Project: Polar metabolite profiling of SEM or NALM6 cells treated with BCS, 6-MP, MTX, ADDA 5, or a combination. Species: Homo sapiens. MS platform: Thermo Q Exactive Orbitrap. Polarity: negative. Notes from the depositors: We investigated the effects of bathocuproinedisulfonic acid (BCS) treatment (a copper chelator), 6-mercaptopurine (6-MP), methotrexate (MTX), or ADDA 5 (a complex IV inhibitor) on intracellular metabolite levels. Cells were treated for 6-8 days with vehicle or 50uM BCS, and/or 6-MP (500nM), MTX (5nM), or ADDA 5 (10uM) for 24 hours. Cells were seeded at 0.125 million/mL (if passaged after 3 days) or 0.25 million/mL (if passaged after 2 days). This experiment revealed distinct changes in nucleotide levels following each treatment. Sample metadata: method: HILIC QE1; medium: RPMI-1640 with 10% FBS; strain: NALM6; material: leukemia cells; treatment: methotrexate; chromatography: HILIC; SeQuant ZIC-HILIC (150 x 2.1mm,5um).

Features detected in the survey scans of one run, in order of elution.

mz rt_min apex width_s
171.007 7.72 7.4e5 16
143.035 7.72 7.1e5 21
422.144 7.72 6.8e5 5
484.020 7.72 6.3e5 8
357.068 7.72 5.9e5 3
506.982 7.72 5.8e5 18
309.047 7.72 5.6e5 4
305.016 7.72 5.2e5 3
350.976 7.72 4.7e5 3
318.096 7.72 4.6e5 3
228.010 7.72 4.6e5 4
352.058 7.72 4.5e5 13
325.042 7.72 4.2e5 5
280.973 7.72 4.1e5 4
159.030 7.72 3.4e5 21
295.067 7.72 3.4e5 4
224.996 7.72 3.4e5 4
237.062 7.72 3.3e5 5
353.071 7.72 3.3e5 8
262.057 7.72 3.2e5 19
125.025 7.75 1.9e6 21
141.031 7.75 1.3e6 10
199.805 7.75 1.1e6 6
269.015 7.75 5.6e5 5
321.081 7.75 4.8e5 13
174.041 7.75 4.0e5 16
132.868 7.75 3.9e5 6
265.057 7.77 4.6e6 13
73.017 7.77 2.4e6 5
123.999 7.77 1.8e6 19
337.059 7.77 1.6e6 12
174.017 7.77 1.5e6 5
309.064 7.77 1.3e6 12
335.043 7.77 1.3e6 12
382.966 7.77 1.0e6 13
154.981 7.77 9.2e5 10
133.041 7.77 8.2e5 16
138.002 7.77 7.8e5 18
261.967 7.77 7.3e5 2
562.954 7.77 6.4e5 12
283.988 7.77 5.6e5 13
84.009 7.77 4.8e5 5
349.999 7.77 4.6e5 10
451.091 7.77 4.5e5 7
336.064 7.77 4.4e5 13
287.041 7.77 4.2e5 18
402.014 7.77 3.9e5 10
431.077 7.77 3.8e5 19
199.991 7.77 3.8e5 14
139.994 7.77 3.7e5 14
334.047 7.77 3.7e5 12
256.096 7.77 3.6e5 13
308.068 7.77 3.6e5 8
245.972 7.79 3.1e6 3
364.992 7.79 1.1e6 8
229.977 7.79 1.0e6 4
439.091 7.79 8.1e5 11
426.938 7.79 7.8e5 4
410.961 7.79 6.1e5 3
276.988 7.79 5.7e5 6
275.014 7.79 4.3e5 23
260.993 7.79 3.9e5 5
229.987 7.79 3.2e5 5
586.993 7.79 3.2e5 4
226.018 7.80 3.3e5 4
139.023 7.83 3.3e5 24
88.041 7.85 1.5e6 21
98.967 7.85 1.5e6 13
255.993 7.85 1.3e6 6
247.046 7.85 1.3e6 18
307.048 7.85 1.1e6 15
166.999 7.85 1.1e6 11
276.073 7.85 1.0e6 18
106.041 7.85 8.6e5 11
383.065 7.85 8.2e5 13
280.029 7.85 7.2e5 14
351.038 7.85 6.9e5 13
379.034 7.85 6.7e5 17
98.025 7.85 5.4e5 18
212.003 7.85 5.0e5 14
419.065 7.85 4.9e5 9
180.991 7.85 4.6e5 8
266.060 7.85 4.4e5 13
164.057 7.85 4.2e5 16
92.048 7.85 3.8e5 13
199.073 7.85 3.7e5 14
214.997 7.85 3.3e5 10
306.052 7.85 3.3e5 11
184.025 7.85 3.3e5 16
343.042 7.87 5.5e6 13
435.079 7.87 1.8e6 13
335.063 7.87 1.3e6 12
334.077 7.87 4.5e5 26
320.063 7.88 2.3e6 14
346.057 7.88 1.8e6 9
291.073 7.88 1.2e6 18
266.089 7.88 1.0e6 11
83.025 7.88 7.9e5 22
271.058 7.88 7.9e5 12
302.052 7.88 7.5e5 18
